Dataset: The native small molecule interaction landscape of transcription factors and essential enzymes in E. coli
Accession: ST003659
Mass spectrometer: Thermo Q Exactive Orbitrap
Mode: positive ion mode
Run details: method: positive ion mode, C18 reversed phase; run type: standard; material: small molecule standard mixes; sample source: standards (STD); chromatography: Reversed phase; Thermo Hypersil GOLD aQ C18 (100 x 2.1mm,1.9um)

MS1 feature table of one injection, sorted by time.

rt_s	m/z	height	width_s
550	643.612	1.2e5	17
550	191.143	4.4e4	29
551	768.635	4.2e4	8
552	253.104	4.6e4	22
552	647.262	4.1e4	9
554	355.173	4.4e4	9
555	679.429	4.5e4	4
555	795.654	3.9e4	6
556	335.183	4.4e4	19
556	309.936	3.8e4	12
557	781.460	7.7e4	14
558	946.050	5.3e4	15
558	861.955	4.5e4	10
558	323.183	4.1e4	18
559	308.972	5.8e4	33
559	203.004	4.6e4	28
559	197.078	4.5e4	10
559	197.118	4.0e4	6
560	181.159	5.2e4	8
560	399.199	4.9e4	23
560	251.164	4.4e4	24
560	273.110	4.2e4	11
560	221.190	4.1e4	7
560	209.190	3.7e4	12
561	729.672	8.5e4	25
561	343.193	4.6e4	5
561	167.143	4.1e4	8
562	842.477	2.4e5	26
562	239.089	6.0e4	38
562	495.440	5.3e4	10
563	959.063	5.1e4	24
563	654.331	4.7e4	8
564	552.215	4.8e4	26
564	397.183	4.6e4	39
565	650.656	1.2e5	8
565	193.131	6.7e4	27
565	221.154	6.4e4	47
565	795.654	5.3e4	28
565	747.919	5.2e4	14
566	603.521	3.9e5	5
566	692.518	3.7e5	13
566	311.312	3.6e5	11
566	706.494	3.1e5	8
566	309.326	2.7e5	9
566	666.687	2.5e5	9
566	665.490	2.5e5	8
566	430.913	1.9e5	5
566	660.489	1.7e5	10
566	362.926	1.6e5	6
566	327.337	1.1e5	15
566	571.573	8.3e4	7
566	565.206	8.1e4	5
566	579.546	7.6e4	9
566	798.951	7.1e4	153
566	565.915	6.8e4	7
566	299.305	6.3e4	8
566	728.604	5.6e4	17
566	705.870	5.6e4	20
566	337.272	5.4e4	21
566	768.634	5.3e4	14
566	714.504	5.3e4	9
566	347.183	5.2e4	31
566	286.930	5.2e4	6
566	335.219	5.0e4	34
566	644.494	4.9e4	13
566	279.194	4.8e4	48
566	291.194	4.7e4	9
567	281.294	3.0e5	11
567	224.986	4.9e4	43
568	304.299	1.9e5	5
568	205.970	6.0e4	24
568	349.182	5.8e4	25
568	188.948	5.0e4	10
569	725.396	3.9e5	9
569	730.351	1.6e5	9
569	241.990	4.8e4	8
570	906.259	7.4e4	5
571	647.557	2.5e5	15
571	607.565	1.8e5	17
571	695.499	6.0e4	41
571	739.590	4.8e4	17
572	257.267	5.2e4	24
572	277.141	5.1e4	11
572	457.242	4.6e4	38
573	158.964	1.5e5	6
573	191.143	5.2e4	10
573	183.062	5.1e4	8
573	323.183	4.6e4	20
574	225.149	5.2e4	11
574	331.115	4.8e4	41
574	245.078	4.7e4	18
574	255.158	4.4e4	12
575	702.320	5.1e4	7
575	245.099	4.4e4	21
575	251.164	4.1e4	16
576	591.496	3.2e5	10
576	551.503	3.1e5	11
576	397.183	4.3e4	5
577	250.188	4.9e4	40
578	586.541	7.5e4	7
578	265.216	4.0e4	11
579	591.583	2.7e5	21
579	500.278	3.9e4	4
580	613.565	8.5e4	20
581	765.931	4.5e4	15
581	257.267	4.1e4	17
582	617.512	9.2e4	9
582	577.519	7.1e4	9
582	907.955	4.1e4	9
582	191.107	3.9e4	13
583	335.183	4.9e4	8
585	577.568	6.5e4	6
587	371.101	4.6e4	7
589	391.973	4.0e4	5
590	452.330	3.7e4	7
591	367.283	3.7e4	7
592	174.932	4.3e4	7
592	365.194	3.7e4	9
593	183.062	4.5e4	12
593	571.461	3.6e4	6
594	197.118	3.6e4	8
